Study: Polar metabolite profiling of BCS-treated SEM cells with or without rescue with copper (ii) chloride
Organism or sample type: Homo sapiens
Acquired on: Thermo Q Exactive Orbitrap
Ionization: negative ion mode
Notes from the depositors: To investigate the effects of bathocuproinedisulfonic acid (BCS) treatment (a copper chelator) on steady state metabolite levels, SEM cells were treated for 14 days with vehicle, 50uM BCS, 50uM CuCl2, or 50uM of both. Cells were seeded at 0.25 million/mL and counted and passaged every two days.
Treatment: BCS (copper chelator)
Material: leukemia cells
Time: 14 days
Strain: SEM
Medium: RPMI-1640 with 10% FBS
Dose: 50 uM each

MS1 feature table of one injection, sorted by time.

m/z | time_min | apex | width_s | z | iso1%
613.302 | 18.58 | 6.6e5 | 16 | - | -
895.373 | 18.58 | 5.7e5 | 16 | - | -
614.805 | 18.58 | 5.5e5 | 18 | - | -
163.015 | 18.58 | 5.0e5 | 19 | - | -
402.884 | 18.58 | 4.8e5 | 20 | - | -
480.853 | 18.58 | 4.7e5 | 15 | - | -
400.841 | 18.58 | 4.6e5 | 15 | - | -
408.884 | 18.58 | 4.0e5 | 10 | - | -
208.954 | 18.58 | 3.7e5 | 12 | - | -
825.063 | 18.58 | 3.4e5 | 6 | - | -
489.853 | 18.58 | 3.0e5 | 17 | - | -
352.863 | 18.58 | 2.4e5 | 6 | - | -
355.873 | 18.58 | 1.9e5 | 7 | - | -
601.803 | 18.58 | 1.7e5 | 7 | - | -
690.279 | 18.58 | 1.7e5 | 4 | - | -
359.891 | 18.58 | 1.5e5 | 10 | - | -
323.906 | 18.58 | 1.4e5 | 9 | - | -
683.778 | 18.58 | 1.4e5 | 18 | - | -
402.872 | 18.60 | 1.3e6 | 22 | - | -
244.963 | 18.60 | 2.3e5 | 16 | - | -
171.961 | 18.60 | 1.4e6 | 25 | - | -
507.836 | 18.60 | 1.2e6 | 18 | 1 | 43
134.973 | 18.60 | 7.1e5 | 28 | - | -
123.971 | 18.60 | 4.1e5 | 28 | - | -
306.922 | 18.60 | 4.0e5 | 19 | - | -
966.017 | 18.60 | 3.4e5 | 15 | - | -
588.836 | 18.60 | 2.6e5 | 18 | - | -
71.011 | 18.60 | 2.3e5 | 25 | - | -
242.947 | 18.60 | 1.7e5 | 7 | - | -
454.352 | 18.60 | 1.5e5 | 19 | - | -
82.087 | 18.60 | 1.4e5 | 15 | - | -
540.820 | 18.60 | 1.1e5 | 7 | - | -
646.790 | 18.62 | 1.2e5 | 9 | - | -
400.939 | 18.62 | 1.1e5 | 13 | - | -
185.972 | 18.63 | 4.1e5 | 28 | - | -
333.899 | 18.63 | 3.0e5 | 6 | - | -
240.950 | 18.63 | 2.4e5 | 6 | - | -
182.005 | 18.63 | 2.3e5 | 15 | - | -
122.025 | 18.63 | 1.6e5 | 9 | - | -
374.888 | 18.63 | 1.5e5 | 19 | - | -
270.929 | 18.65 | 4.4e5 | 18 | - | -
334.929 | 18.65 | 1.8e5 | 7 | - | -
478.857 | 18.65 | 3.0e5 | 18 | - | -
154.947 | 18.65 | 2.8e5 | 32 | - | -
790.077 | 18.65 | 2.7e5 | 6 | - | -
373.885 | 18.65 | 1.5e5 | 6 | - | -
328.879 | 18.65 | 1.3e5 | 4 | - | -
271.946 | 18.65 | 1.2e5 | 10 | - | -
311.939 | 18.65 | 1.1e5 | 7 | - | -
82.975 | 18.68 | 8.5e5 | 7 | - | -
162.955 | 18.68 | 6.0e5 | 12 | - | -
228.839 | 18.68 | 3.7e5 | 20 | - | -
580.814 | 18.68 | 2.6e5 | 22 | - | -
620.816 | 18.68 | 2.4e5 | 4 | - | -
146.025 | 18.68 | 1.7e5 | 9 | - | -
246.930 | 18.68 | 1.4e5 | 11 | - | -
294.769 | 18.68 | 1.1e5 | 9 | - | -
873.383 | 18.70 | 3.2e5 | 13 | - | -
845.231 | 18.70 | 2.6e5 | 25 | - | -
141.982 | 18.70 | 2.0e5 | 9 | - | -
895.708 | 18.70 | 1.9e5 | 12 | - | -
229.021 | 18.70 | 1.8e5 | 6 | - | -
739.763 | 18.70 | 1.4e5 | 12 | - | -
262.908 | 18.70 | 1.3e5 | 17 | - | -
393.982 | 18.70 | 1.2e5 | 26 | - | -
772.751 | 18.73 | 2.6e5 | 6 | - | -
838.398 | 18.73 | 2.2e5 | 7 | - | -
944.362 | 18.73 | 1.7e5 | 6 | - | -
754.758 | 18.73 | 1.5e5 | 7 | - | -
417.861 | 18.73 | 1.4e5 | 25 | - | -
344.878 | 18.73 | 1.2e5 | 7 | - | -
895.374 | 18.75 | 4.2e5 | 12 | - | -
266.929 | 18.75 | 4.0e5 | 37 | - | -
200.957 | 18.75 | 3.3e5 | 41 | - | -
803.074 | 18.75 | 2.5e5 | 7 | - | -
228.947 | 18.75 | 1.7e5 | 7 | - | -
168.962 | 18.75 | 1.3e5 | 6 | - | -
123.004 | 18.75 | 1.1e5 | 10 | - | -
163.016 | 18.78 | 2.9e5 | 9 | - | -
180.958 | 18.78 | 1.4e5 | 12 | - | -
115.001 | 18.78 | 1.4e5 | 9 | - | -
222.915 | 18.78 | 1.3e5 | 18 | - | -
944.029 | 18.80 | 2.0e5 | 9 | - | -
860.387 | 18.80 | 1.5e5 | 7 | - | -
188.931 | 18.80 | 1.3e5 | 6 | - | -
162.950 | 18.80 | 1.2e5 | 7 | - | -
792.746 | 18.80 | 1.0e5 | 6 | - | -
789.742 | 18.82 | 1.9e5 | 9 | - | -
931.196 | 18.82 | 1.0e5 | 9 | - | -
156.943 | 18.85 | 2.0e5 | 21 | - | -
162.968 | 18.85 | 2.0e5 | 6 | - | -
852.718 | 18.85 | 1.5e5 | 12 | - | -
134.986 | 18.87 | 1.7e5 | 19 | - | -
843.388 | 18.87 | 1.1e5 | 6 | - | -
587.799 | 18.89 | 1.3e5 | 8 | 1 | 35
115.076 | 18.90 | 8.4e5 | 9 | - | -
726.751 | 18.90 | 3.1e5 | 6 | - | -
640.782 | 18.90 | 2.6e5 | 7 | 1 | 16
620.786 | 18.90 | 2.5e5 | 7 | 1 | 35
779.735 | 18.90 | 2.4e5 | 8 | - | -
